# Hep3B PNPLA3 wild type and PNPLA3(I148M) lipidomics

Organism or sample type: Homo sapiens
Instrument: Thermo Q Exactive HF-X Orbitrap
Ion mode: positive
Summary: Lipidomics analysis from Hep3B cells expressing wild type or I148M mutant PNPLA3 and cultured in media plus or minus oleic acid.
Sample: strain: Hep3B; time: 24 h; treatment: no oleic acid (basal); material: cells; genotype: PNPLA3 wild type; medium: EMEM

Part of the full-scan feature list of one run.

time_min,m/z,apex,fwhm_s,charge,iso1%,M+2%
16.37,707.4908,7.0e5,27,-,-,-
16.39,990.7446,1.7e6,8,1,61,20
16.42,869.6820,1.6e6,38,-,-,-
16.42,721.5758,5.8e5,6,-,-,-
16.43,939.8483,4.2e6,8,1,59,23
16.43,852.6430,1.3e6,8,1,51,20
16.43,716.6188,8.6e5,9,-,-,-
16.43,956.8747,7.2e5,8,1,72,-
16.45,661.5164,4.5e6,12,1,42,15
16.45,1268.0956,4.4e6,11,1,82,39
16.45,1177.8295,9.4e5,5,1,66,-
16.45,919.8792,7.6e5,6,1,60,-
16.47,367.3204,6.3e6,6,1,25,-
16.47,1153.8292,6.2e6,5,1,74,27
16.47,1294.1112,4.5e6,5,1,79,39
16.47,1158.7845,3.9e6,5,1,59,24
16.47,632.6333,1.8e6,6,1,48,-
16.47,1118.7914,1.5e6,5,1,63,33
16.48,687.5325,4.2e6,6,1,40,-
16.48,832.6213,2.6e6,7,1,56,-
16.48,1320.1257,2.1e6,4,1,83,40
16.48,693.6137,6.3e5,6,-,-,-
16.48,1289.1563,5.7e5,5,-,-,-
16.49,631.5653,3.6e6,6,1,47,11
16.49,815.6372,9.5e5,14,-,-,-
16.49,649.5768,6.4e5,5,-,-,-
16.51,648.6285,3.2e6,5,1,45,16
16.51,630.6179,2.5e6,5,1,44,-
16.51,670.6074,1.2e6,5,-,-,-
16.51,862.6300,1.1e6,6,1,63,-
16.51,847.6266,1.0e6,32,-,-,-
16.53,780.6709,2.4e6,6,1,62,11
16.53,820.6622,1.7e6,6,1,59,-
16.53,512.4155,1.1e6,318,-,-,-
16.53,965.8636,7.9e5,8,1,65,-
16.53,352.2455,7.6e5,78,-,-,-
16.53,791.6891,6.6e5,13,-,-,-
16.54,1216.0650,5.0e6,5,1,81,36
16.54,579.5344,4.9e6,5,1,41,9
16.54,339.2892,4.5e6,9,1,25,-
16.54,313.2735,4.4e6,10,1,23,-
16.54,656.5952,3.8e6,5,-,-,-
16.54,635.5010,3.4e6,5,1,40,-
16.54,830.7081,1.6e6,6,1,43,18
16.54,1237.1253,1.2e6,5,1,106,49
16.54,1211.1099,1.1e6,4,1,95,-
16.54,678.6507,9.3e5,7,-,-,-
16.54,1253.1330,8.1e5,5,1,109,-
16.54,678.6031,6.2e5,5,1,49,-
16.56,1242.0807,6.0e6,6,1,81,36
16.56,605.5500,4.3e6,11,1,48,10
16.56,246.1012,1.2e6,310,-,-,-
16.56,1258.0550,6.8e5,5,1,64,-
16.56,1263.1419,6.1e5,10,1,88,-
16.56,854.7061,6.0e5,4,1,41,-
16.56,1279.1497,5.8e5,6,1,74,-
16.57,606.6185,5.5e5,5,-,-,-
16.60,732.5901,8.4e5,7,1,35,-
16.63,758.6058,1.9e6,9,1,47,-
16.63,826.6309,1.5e6,8,1,47,-
16.63,692.6182,9.5e5,7,-,-,-
16.63,697.5737,9.1e5,6,1,48,-
16.65,1027.9116,1.2e6,90,-,-,-
16.66,580.6026,4.7e6,5,1,43,8
16.66,602.5844,7.9e5,5,-,-,-
16.66,624.6408,5.9e5,5,-,-,-
16.68,1293.1632,5.7e5,5,1,61,-
16.69,684.6504,1.5e6,5,1,46,-
16.69,684.6116,1.5e6,151,-,-,-
16.69,830.6617,1.4e6,34,1,44,-
16.69,850.6295,1.1e6,5,1,61,-
16.69,622.6133,8.6e5,5,-,-,-
16.71,686.5849,4.4e6,6,1,44,16
16.71,612.6077,3.8e6,5,1,45,12
16.71,1296.2507,3.6e6,5,1,91,40
16.71,654.6125,1.8e6,6,1,48,-
16.71,676.6712,1.8e6,6,1,48,-
16.71,856.6782,1.4e6,21,1,49,-
16.71,264.2684,1.3e6,5,1,26,-
16.71,1302.2433,1.1e6,5,1,96,43
16.71,706.6812,8.4e5,5,-,-,-
16.71,1280.2566,7.8e5,4,-,-,-
16.71,826.6685,7.6e5,40,-,-,-
16.71,838.6688,6.3e5,23,1,41,-
16.71,777.7807,6.2e5,5,1,52,-
16.72,974.7497,2.9e6,5,1,64,19
16.74,831.7010,9.7e5,7,1,47,-
16.74,654.6388,6.1e5,7,-,-,-
16.75,808.6210,3.0e6,6,1,47,11
16.75,986.9110,5.5e5,5,-,-,-
16.77,838.6308,2.3e6,7,1,55,21
16.77,1011.9166,2.2e6,7,1,85,-
16.77,989.8613,1.8e6,8,1,72,25
16.77,874.6687,5.5e5,20,1,66,-
16.78,947.9110,4.0e6,7,1,63,20
16.78,829.6962,2.6e6,5,1,24,-
16.78,823.6663,2.6e6,13,1,52,15
16.78,810.6816,1.7e6,5,1,57,-
16.81,729.6600,2.6e6,206,-,-,-
16.81,760.6209,7.0e5,6,1,48,-
16.87,628.5996,3.1e6,5,1,37,-
16.87,650.6566,1.7e6,6,1,48,-
16.87,634.6130,8.1e5,6,1,49,-
16.87,838.7122,7.6e5,5,1,58,-
16.87,1250.2083,5.7e5,4,1,79,-
16.89,666.6518,5.8e6,6,1,46,10
16.89,660.5690,2.2e6,5,1,47,13
16.89,1266.2016,1.8e6,4,1,84,43
16.89,586.5921,1.2e6,5,1,46,23
16.89,714.6881,7.7e5,7,1,45,-
16.89,264.2684,6.3e5,4,-,-,-
16.90,674.6448,1.7e6,6,1,38,-
16.90,1076.7893,5.5e5,11,1,106,39
16.92,696.6259,1.2e6,6,1,41,-
16.92,656.6338,1.1e6,6,1,44,-
16.92,671.5589,7.9e5,6,1,46,-
16.92,697.6608,7.0e5,7,1,57,-
16.93,708.6091,1.0e6,95,-,-,-
16.93,1102.8041,5.5e5,11,1,79,30
16.95,826.6294,5.9e5,6,1,43,-
16.96,828.6471,5.3e6,8,1,51,-
16.96,1054.2965,3.7e6,6,1,97,95
16.99,636.6286,1.1e6,5,-,-,-
16.99,662.6441,1.1e6,6,-,-,-
16.99,644.6321,9.1e5,6,-,-,-
17.01,799.6385,5.8e5,8,-,-,-
17.04,800.6506,1.0e6,21,-,-,-
17.04,768.6709,8.0e5,6,1,50,-
17.04,773.6210,7.3e5,7,-,-,-
17.04,774.6333,6.1e5,9,1,47,-
17.06,751.5630,9.1e5,7,1,55,-
17.06,698.6079,6.8e5,6,-,-,-
17.06,703.5681,6.5e5,6,1,44,-
17.10,654.6375,1.3e6,6,1,44,-
17.10,780.6255,5.5e5,6,1,49,-
17.12,1318.2318,4.0e6,4,1,102,49
17.12,686.5845,3.3e6,5,1,47,16
17.12,612.6076,1.9e6,5,1,41,28
17.12,1296.2505,1.3e6,4,1,93,-
17.12,944.7090,8.8e5,17,-,-,-
17.12,620.6340,7.3e5,5,1,53,-
17.12,262.2527,6.3e5,5,-,-,-
17.13,802.6313,7.4e6,7,1,51,18
17.15,876.6847,1.5e6,28,1,57,-
17.15,383.3303,8.3e5,6,-,-,-
17.15,824.6133,5.9e5,8,1,52,-
17.19,745.6563,6.2e6,153,-,-,-
17.19,723.6014,4.6e6,173,-,-,-
17.24,662.6442,3.8e6,5,1,49,13
17.24,684.6271,3.4e6,4,-,-,-
17.24,644.6339,2.7e6,5,1,53,-
17.24,727.5634,1.4e6,14,1,48,20
17.24,896.7076,1.1e6,43,-,-,-
17.24,646.6481,9.9e5,5,1,43,-
17.24,706.6814,9.1e5,5,1,60,-
17.24,722.6094,6.6e5,14,-,-,-
17.24,749.6190,6.6e5,15,1,62,27
17.24,646.6113,5.9e5,5,-,-,-
17.25,624.6284,1.4e6,6,1,41,-
17.29,776.6526,2.7e6,19,1,52,-
17.29,874.6274,9.4e5,5,1,52,-
17.29,878.7004,8.9e5,29,-,-,-
17.29,893.6798,7.0e5,13,-,-,-
17.29,897.7126,6.6e5,21,-,-,-
17.29,711.6276,5.5e5,5,1,67,-
17.30,699.6036,1.9e6,105,-,-,-
17.30,802.6724,1.8e6,11,1,44,19
17.30,918.6931,1.6e6,14,1,64,-
17.30,650.6425,1.4e6,5,-,-,-
17.30,866.6581,1.1e6,8,1,38,-
17.30,797.6905,7.1e5,15,1,55,-
17.32,878.6600,3.2e6,5,1,58,19
17.32,808.9310,8.5e5,12,-,-,-
17.32,822.5531,8.4e5,12,-,-,-
17.32,214.3927,5.5e5,10,-,-,-
17.33,921.7136,1.3e6,21,1,36,-
17.33,1025.9318,5.6e5,7,-,-,-
17.34,984.9047,4.5e6,4,1,93,29
17.34,1011.9166,4.4e6,6,1,83,-
17.34,989.8610,3.6e6,6,1,64,22
17.34,1026.9452,7.6e5,9,-,-,-
17.34,821.7093,6.1e5,13,-,-,-
17.36,818.7087,6.2e6,13,1,19,-
17.36,947.9110,5.6e6,6,1,69,23
17.36,815.6088,1.2e6,15,-,-,-
17.36,874.6585,8.1e5,20,1,61,-
17.36,905.6706,7.7e5,13,1,61,-
17.37,852.6842,3.9e6,21,1,48,17
17.37,701.5482,1.3e6,5,-,-,-
17.37,725.6133,1.0e6,18,1,46,-
17.37,668.6546,1.0e6,4,1,42,-
17.37,696.5929,9.8e5,6,1,48,-
17.39,369.3513,2.7e6,7,1,28,-
17.39,920.7088,2.2e6,17,-,-,-
17.39,703.5666,1.8e6,10,1,40,-
17.39,698.6084,1.1e6,12,-,-,-
17.39,815.6292,8.9e5,5,-,-,-
17.39,384.3253,7.7e5,194,-,-,-
17.39,1164.8323,5.6e5,8,1,84,-
17.40,642.6157,7.7e5,5,1,48,-
17.40,664.6713,6.9e5,5,-,-,-
17.40,703.6543,5.7e5,41,-,-,-
17.40,651.6477,5.6e5,12,-,-,-
17.42,620.6333,4.9e6,5,1,39,10
17.42,1294.2304,6.1e5,5,1,111,61
17.43,680.6662,4.1e6,7,-,-,-
17.43,674.5831,1.4e6,10,1,47,17
17.45,828.6458,1.8e6,7,1,57,-
17.45,648.6280,9.6e5,7,1,48,-
17.46,1128.3150,1.9e6,5,1,98,94
17.46,624.6280,5.5e5,5,1,63,-
17.48,818.6623,1.9e6,24,1,56,20
17.49,1283.1571,6.7e6,6,1,90,43
17.49,1310.1675,2.6e6,5,1,97,51
17.49,1288.1118,1.9e6,5,1,105,47
17.49,1325.1952,6.2e5,6,1,75,-
17.51,1246.1618,2.6e6,6,1,83,34
17.51,673.5738,1.8e6,6,-,-,-
17.51,694.6340,1.8e6,7,1,50,-
17.51,600.6078,8.4e5,11,1,50,-
17.51,395.3523,5.7e5,5,-,-,-
17.55,826.7127,8.0e5,5,-,-,-
17.55,383.3306,6.8e5,6,-,-,-
17.57,995.9103,7.2e5,5,1,68,-
17.58,678.6872,1.8e6,4,1,45,13
17.60,656.6314,2.9e6,5,1,48,7
17.61,822.6732,2.4e6,32,1,55,19
17.61,647.5584,1.7e6,6,1,36,-
17.61,642.6026,8.0e5,6,1,40,-
17.63,662.6442,1.6e6,5,-,-,-
17.63,644.6340,1.3e6,5,1,57,-
17.64,854.6595,1.8e6,7,1,58,-
17.66,894.6939,2.6e6,19,1,61,-
17.66,816.6501,1.2e6,9,1,49,-
17.66,786.6375,6.5e5,7,1,38,-
17.69,720.6971,6.0e5,6,1,56,-
17.71,676.6600,3.4e6,7,1,45,11
17.71,698.6422,2.7e6,6,1,55,13
17.71,658.6493,2.5e6,6,1,46,-
17.72,630.6158,2.1e6,5,1,44,-
17.72,652.6733,1.0e6,5,1,58,-
17.72,660.6632,8.1e5,7,1,55,-
17.73,650.6439,2.5e6,6,1,53,-
17.73,632.6341,1.9e6,6,1,50,-
17.76,638.6468,6.3e5,6,1,53,-
17.80,577.5182,5.8e5,16,1,41,-
17.81,1030.8046,1.2e6,10,1,62,26
17.83,1056.8196,9.7e5,10,1,62,30
17.88,1203.3343,1.5e6,5,1,106,61
17.88,1202.3340,1.2e6,5,-,-,-
17.88,880.6763,5.6e5,6,-,-,-
17.89,1300.2820,3.5e6,4,1,109,50
17.89,656.6289,2.4e6,6,1,44,-
17.89,678.6870,2.1e6,6,1,49,15
17.89,383.3306,1.6e6,6,-,-,-
17.89,264.2684,1.5e6,4,-,-,-
17.89,856.6773,1.4e6,7,1,44,-
17.89,1306.2723,1.2e6,4,1,85,40
17.89,1284.2869,1.2e6,3,1,84,-
17.89,858.6928,9.1e5,37,-,-,-
17.89,696.5921,8.1e5,6,1,57,-
17.89,854.6586,7.0e5,5,1,56,-
17.89,708.6975,6.9e5,5,-,-,-
17.89,214.3920,5.9e5,7,-,-,-
17.91,1322.2639,6.7e6,4,1,87,45
17.91,829.7162,5.3e6,18,1,56,15
17.91,688.6005,4.4e6,6,1,36,14
17.91,614.6232,3.8e6,4,1,46,18
17.91,282.2790,1.0e6,15,-,-,-
17.91,709.7175,6.6e5,4,1,68,-
17.92,840.7285,1.0e6,5,-,-,-
17.94,884.7101,6.2e5,20,1,78,-
17.99,735.5690,1.8e6,6,1,49,17
17.99,217.1045,7.5e5,74,-,-,-
17.99,721.5804,6.1e5,7,1,62,-
17.99,757.6237,5.8e5,5,1,52,29
18.04,888.7647,6.0e5,6,1,80,-
18.07,852.6450,7.1e5,7,1,56,21
18.09,676.6604,1.2e6,5,1,46,-
18.09,658.6491,7.8e5,5,1,58,-
18.10,698.6425,1.2e6,5,1,48,18
18.12,664.6618,1.6e6,6,-,-,-
18.12,646.6502,1.4e6,6,1,55,-
18.12,995.9110,1.2e6,7,1,69,34
18.14,271.1514,1.3e6,140,-,-,-
18.15,1362.9437,1.6e6,10,1,80,42
18.18,817.6101,4.8e6,5,1,65,19
18.18,622.6495,3.5e6,6,1,42,10
18.18,652.6600,1.8e6,6,1,42,11
18.18,833.5840,1.6e6,5,1,53,21
18.18,868.6793,1.1e6,5,1,52,-
18.18,854.6995,8.1e5,17,1,64,-
18.18,644.6313,6.4e5,5,-,-,-
18.20,839.6651,5.5e6,5,1,60,17
18.20,711.5686,2.0e6,7,1,55,15
18.20,671.5759,7.6e5,8,1,49,-
18.20,706.6138,7.5e5,6,-,-,-
18.20,880.6759,7.5e5,6,1,73,-
18.20,1393.9122,6.8e5,9,1,89,42
18.20,1488.9905,6.7e5,9,1,96,-
18.20,828.6823,6.2e5,24,-,-,-
18.20,733.6241,5.7e5,9,1,52,-
18.21,1438.9745,1.6e6,11,1,87,-
18.23,1388.9595,5.0e6,12,1,89,39
18.24,1277.3553,8.8e5,4,1,96,91
18.24,1371.9334,8.0e5,12,1,86,41
18.24,1276.3534,6.7e5,6,-,-,-
18.28,788.6756,1.2e6,11,1,49,-
18.28,762.6596,6.5e5,9,1,55,-
18.29,681.5938,6.9e5,12,1,42,-
18.29,654.5819,5.4e5,6,1,58,-
18.32,1397.9483,1.7e6,8,1,86,46
18.32,1419.9269,1.1e6,9,1,87,72
18.34,664.6606,5.3e6,5,-,-,-
18.34,646.6497,4.1e6,5,1,44,21
18.34,1464.9899,3.4e6,9,1,90,-
18.34,708.6973,7.4e5,5,1,63,-
18.35,743.6159,3.1e6,9,1,47,11
18.35,696.6500,2.9e6,5,1,51,16
18.35,313.2735,6.6e5,6,-,-,-
18.35,383.3305,6.6e5,5,-,-,-
18.35,467.4092,6.3e5,6,-,-,-
18.35,521.4557,5.8e5,8,1,42,-
18.35,661.6117,5.6e5,5,-,-,-
18.37,712.6445,5.5e6,6,1,58,15
18.37,722.6652,3.1e6,5,1,59,16
18.37,727.6199,1.6e6,5,1,47,-
18.37,717.6034,1.4e6,5,1,43,15
18.37,423.3828,1.1e6,5,1,24,-
18.37,759.5916,8.6e5,10,-,-,-
18.37,493.4247,7.7e5,7,1,30,-
18.37,794.6854,5.6e5,7,-,-,-
18.37,495.4408,5.5e5,7,-,-,-
18.37,339.2893,5.5e5,13,-,-,-
18.38,652.6600,1.6e6,5,1,42,-
18.40,769.6312,2.8e6,11,1,50,17
18.40,893.7936,9.9e5,6,1,60,-
18.40,785.6066,8.5e5,10,-,-,-
18.41,866.7796,2.0e6,6,1,67,26
18.41,940.7386,1.6e6,5,1,57,-
18.41,871.7357,1.4e6,6,-,-,-
18.41,1376.9592,6.5e5,13,1,96,33
18.43,898.7244,2.7e6,22,1,58,-
18.43,687.5710,1.3e6,7,1,55,-
18.43,840.7640,1.2e6,5,1,52,-
18.43,662.6805,1.0e6,5,1,39,-
18.43,1445.9410,1.0e6,10,1,104,68
18.43,549.4872,8.4e5,12,1,37,-
18.44,369.3513,3.5e6,10,1,32,-
18.44,1491.0057,2.7e6,16,-,-,-
18.44,1423.9629,1.8e6,9,1,86,45
18.44,1032.8198,8.0e5,9,1,60,26
18.44,966.7540,7.8e5,7,1,87,55
18.44,551.5032,5.8e5,8,1,37,-
18.47,1058.8354,1.8e6,8,1,69,26
18.49,1402.9749,1.9e6,9,1,83,40
18.49,830.6977,1.3e6,28,1,56,-
18.49,750.7327,6.9e5,4,-,-,-
18.49,605.5498,6.3e5,8,1,47,-
18.50,840.7072,3.0e6,8,1,75,33
18.50,805.6861,1.2e6,23,-,-,-
18.50,819.6458,6.5e5,6,1,43,-
18.50,670.6332,5.9e5,13,1,37,-
18.52,814.6913,3.0e6,7,-,-,-
18.52,887.6880,1.4e6,5,1,62,23
18.52,776.7486,1.2e6,5,1,50,-
18.52,903.6615,1.1e6,6,1,69,29
18.52,909.7432,6.9e5,6,1,72,-
18.52,865.7078,6.8e5,6,-,-,-
18.55,1492.0090,2.1e6,17,-,-,-
18.55,367.3356,9.0e5,17,1,32,-
18.55,914.7803,8.1e5,6,1,75,-
18.56,1428.9901,2.5e6,9,1,87,44
18.56,804.6825,2.1e6,23,-,-,-
18.56,383.3305,1.3e6,5,-,-,-
18.56,888.7642,8.3e5,6,1,78,-
18.56,1471.9554,5.8e5,9,1,100,-
18.56,1350.3728,5.8e5,4,1,114,-
18.58,1347.9323,5.8e5,11,1,64,-
18.59,658.6468,3.1e6,5,1,41,-
18.59,1364.9591,2.4e6,12,1,83,49
18.59,680.7028,1.9e6,5,1,50,-
18.59,866.7793,1.2e6,5,1,74,22
18.59,871.7363,7.6e5,5,-,-,-
18.59,760.6924,7.2e5,137,-,-,-
18.61,840.7637,7.5e5,5,1,48,-
18.61,1375.9556,6.9e5,11,-,-,-
18.62,848.6985,7.3e5,24,-,-,-
18.64,873.7134,3.3e6,33,1,28,-
18.65,1395.9277,8.0e5,12,1,85,-
18.67,916.7390,2.4e6,5,1,61,-
18.67,1373.9483,1.7e6,13,1,79,-
18.68,872.7101,5.5e6,35,-,-,-
18.68,846.6953,4.1e6,23,1,55,-
18.68,942.7542,2.6e6,5,1,73,29
18.68,1455.0053,1.6e6,9,1,84,-
18.68,1517.0212,1.5e6,8,1,89,-
18.70,864.7636,8.9e5,7,-,-,-
18.71,700.6587,1.4e6,8,-,-,-
18.71,802.6938,5.7e5,28,-,-,-
